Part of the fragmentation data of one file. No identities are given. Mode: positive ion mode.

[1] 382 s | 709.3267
709.3264: 100.00

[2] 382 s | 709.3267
299.0570: 3.56
300.0609: 2.23
417.1209: 2.04
709.3299: 100.00

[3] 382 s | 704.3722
704.3710: 100.00

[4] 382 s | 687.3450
687.3446: 100.00

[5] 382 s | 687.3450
73.0282: 49.90
393.0610: 87.99
659.3554: 68.55
687.3439: 100.00

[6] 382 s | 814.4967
814.4954: 100.00

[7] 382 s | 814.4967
189.1639: 12.46
207.1736: 13.40
391.3336: 17.03
419.3320: 82.71
437.3432: 89.16
455.3543: 20.83
617.4089: 100.00
635.4152: 13.93
814.5021: 63.77

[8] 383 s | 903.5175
903.5176: 100.00

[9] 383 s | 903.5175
187.1483: 6.85
223.1697: 15.19
251.2018: 5.99
329.2483: 8.70
347.2597: 22.06
365.2701: 20.32
383.2805: 8.50
401.2928: 5.21
471.3473: 5.46
489.3587: 6.76
507.3703: 10.41
579.4119: 26.07
741.4679: 55.37
903.5178: 100.00

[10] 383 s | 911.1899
911.1893: 100.00

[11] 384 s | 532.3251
532.3280: 100.00

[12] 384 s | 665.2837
665.2867: 100.00

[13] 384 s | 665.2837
204.0658: 6.74
259.1097: 50.44
273.1252: 5.05
297.1258: 6.15
301.1202: 83.25
319.1315: 100.00
337.1424: 51.32
629.2687: 7.09
647.2780: 25.61
665.2901: 34.38

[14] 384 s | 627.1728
627.1735: 100.00

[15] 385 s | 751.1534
751.1531: 100.00

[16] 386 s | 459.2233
459.2258: 100.00

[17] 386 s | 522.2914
522.2912: 100.00

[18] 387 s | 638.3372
638.3367: 100.00

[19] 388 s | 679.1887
679.1891: 100.00

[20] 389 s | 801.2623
801.2626: 100.00

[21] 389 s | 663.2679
663.2673: 100.00

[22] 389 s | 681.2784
681.2798: 100.00

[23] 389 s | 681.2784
124.0754: 36.87
172.0394: 20.10
204.0663: 98.73
206.0814: 30.81
258.1013: 14.26
272.1173: 15.87
287.1032: 16.49
297.1253: 43.63
300.1112: 39.58
318.1230: 84.33
329.1518: 100.00
336.1335: 38.82
646.2687: 63.28
681.2820: 30.44

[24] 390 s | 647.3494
647.3486: 100.00

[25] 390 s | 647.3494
177.1279: 6.67
335.2230: 100.00
485.2899: 11.34
647.3437: 10.88

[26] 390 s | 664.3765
664.3763: 100.00

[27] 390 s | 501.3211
501.3211: 100.00

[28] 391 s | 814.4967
814.4979: 100.00

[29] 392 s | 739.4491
739.4494: 100.00

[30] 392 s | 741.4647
741.4647: 100.00

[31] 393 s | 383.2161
54.0096: 100.00
68.0124: 14.33
227.1757: 4.16
338.1953: 7.40
383.2159: 17.10

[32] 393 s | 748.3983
748.3970: 100.00

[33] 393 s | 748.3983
73.0287: 6.81
205.1078: 2.93
675.3841: 2.03
703.3813: 5.75
731.3784: 3.25
748.4033: 100.00

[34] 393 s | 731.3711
731.3818: 100.00

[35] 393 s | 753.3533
753.3522: 100.00

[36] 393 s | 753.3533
753.3557: 100.00

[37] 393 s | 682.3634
682.3640: 100.00

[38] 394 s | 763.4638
763.4647: 100.00

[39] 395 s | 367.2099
367.2099: 100.00

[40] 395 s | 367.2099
367.2104: 100.00

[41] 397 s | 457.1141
457.1138: 100.00

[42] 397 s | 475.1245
475.1242: 100.00

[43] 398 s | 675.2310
675.2295: 100.00

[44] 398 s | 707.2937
707.2932: 100.00

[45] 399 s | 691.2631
691.2626: 100.00

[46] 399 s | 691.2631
520.1743: 16.89
655.2432: 100.00
673.2538: 25.73
691.2652: 57.81

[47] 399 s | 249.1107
54.0093: 100.00
68.0121: 14.10
163.1121: 4.35
209.1184: 30.00
210.1211: 4.07
227.1290: 11.44
244.1552: 7.89
249.1111: 14.15

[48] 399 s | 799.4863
799.4846: 100.00

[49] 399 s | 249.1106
249.1102: 100.00

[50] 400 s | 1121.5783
1121.5763: 100.00

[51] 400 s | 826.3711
826.3734: 100.00

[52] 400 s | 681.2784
681.2800: 100.00

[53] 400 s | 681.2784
124.0750: 34.52
172.0395: 18.19
204.0658: 91.36
206.0820: 31.84
258.1020: 14.23
272.1168: 14.66
287.1042: 14.23
297.1255: 33.01
300.1128: 37.52
318.1231: 84.13
329.1509: 100.00
336.1330: 29.69
646.2654: 46.75
681.2855: 20.56

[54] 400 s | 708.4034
708.4028: 100.00

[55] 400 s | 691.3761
691.3761: 100.00

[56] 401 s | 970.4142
54.0091: 100.00
68.0119: 13.82
209.1174: 19.97
499.3055: 12.40
627.3534: 19.81
645.3643: 15.22
691.3757: 12.02
708.4032: 50.73
709.4057: 17.63
807.4186: 42.33
808.4210: 19.64
824.4447: 31.03
825.4489: 13.95
970.4145: 77.49

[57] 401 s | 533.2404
533.2427: 100.00

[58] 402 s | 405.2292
54.0095: 100.00
68.0123: 13.31
209.1175: 4.49
360.2072: 7.87
382.7184: 4.97
405.2290: 21.86

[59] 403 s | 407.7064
54.0094: 100.00
68.0122: 14.11
209.1169: 4.13
360.2069: 9.19
382.7180: 5.54
405.2282: 23.56
405.7300: 9.09
407.7059: 11.85

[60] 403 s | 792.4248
792.4231: 100.00

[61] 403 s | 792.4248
73.0287: 5.73
205.1073: 2.49
747.4070: 3.48
775.4006: 2.07
792.4262: 100.00

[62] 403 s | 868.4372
54.0105: 100.00
541.3831: 25.22
577.4047: 33.79
579.4204: 52.44
620.3378: 20.39
682.3751: 23.90
703.4395: 29.00
705.4526: 21.00
721.4503: 28.12
723.4658: 34.01
738.4733: 20.72
739.4641: 32.40
792.4387: 34.81
868.4432: 75.00

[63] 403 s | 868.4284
371.2214: 2.19
389.2329: 3.27
465.3027: 1.07
483.3111: 10.52
501.3223: 21.40
661.3542: 1.00
679.3632: 1.28
733.3738: 1.75
739.3854: 1.20
790.3971: 4.68
793.3943: 1.31
808.4081: 8.08
868.4302: 100.00

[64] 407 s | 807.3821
807.3822: 100.00

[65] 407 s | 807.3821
135.0801: 5.23
275.1648: 5.16
351.1592: 5.52
369.1716: 6.41
387.1955: 5.00
405.2068: 7.08
445.2382: 20.76
463.2488: 48.00
481.2599: 94.63
499.2705: 48.88
591.2971: 5.92
643.3099: 4.98
789.3721: 100.00
807.3820: 21.06

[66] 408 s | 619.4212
619.4226: 100.00

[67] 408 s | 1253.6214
1253.6219: 100.00

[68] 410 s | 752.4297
752.4282: 100.00

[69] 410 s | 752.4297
73.0286: 8.39
205.1077: 3.37
752.4325: 100.00

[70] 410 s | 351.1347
351.1351: 100.00

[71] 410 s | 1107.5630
1107.5654: 100.00

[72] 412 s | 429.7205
54.0097: 100.00
68.0125: 13.46
227.1767: 3.82
382.2222: 7.53
385.2334: 4.60
404.7327: 5.77
405.2347: 3.95
427.2445: 25.42
427.7459: 9.85
429.7213: 10.62

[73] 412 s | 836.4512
836.4525: 100.00

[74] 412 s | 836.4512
73.0286: 4.33
836.4507: 100.00

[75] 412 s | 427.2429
427.2442: 100.00

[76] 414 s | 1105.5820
1105.5840: 100.00

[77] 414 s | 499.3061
499.3051: 100.00

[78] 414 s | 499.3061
481.2997: 100.00
499.3102: 94.34

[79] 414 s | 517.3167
517.3157: 100.00

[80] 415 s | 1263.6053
1263.6031: 100.00

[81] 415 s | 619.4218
619.4225: 100.00

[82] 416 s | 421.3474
421.3478: 100.00

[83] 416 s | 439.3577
439.3581: 100.00

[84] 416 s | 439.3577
421.3479: 57.47
439.3571: 100.00

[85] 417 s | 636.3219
636.3214: 100.00

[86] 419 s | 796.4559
73.0288: 6.23
796.4601: 100.00

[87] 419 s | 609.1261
609.1253: 100.00

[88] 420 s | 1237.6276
1237.6274: 100.00

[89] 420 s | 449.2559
449.2548: 100.00

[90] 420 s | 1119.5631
1119.5630: 100.00

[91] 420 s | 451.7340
54.0096: 100.00
68.0123: 12.50
404.2347: 5.23
407.2453: 5.08
419.1644: 5.11
426.7455: 4.84
438.1405: 16.64
439.1437: 3.88
449.2560: 19.19
449.7578: 8.73
451.7338: 9.55
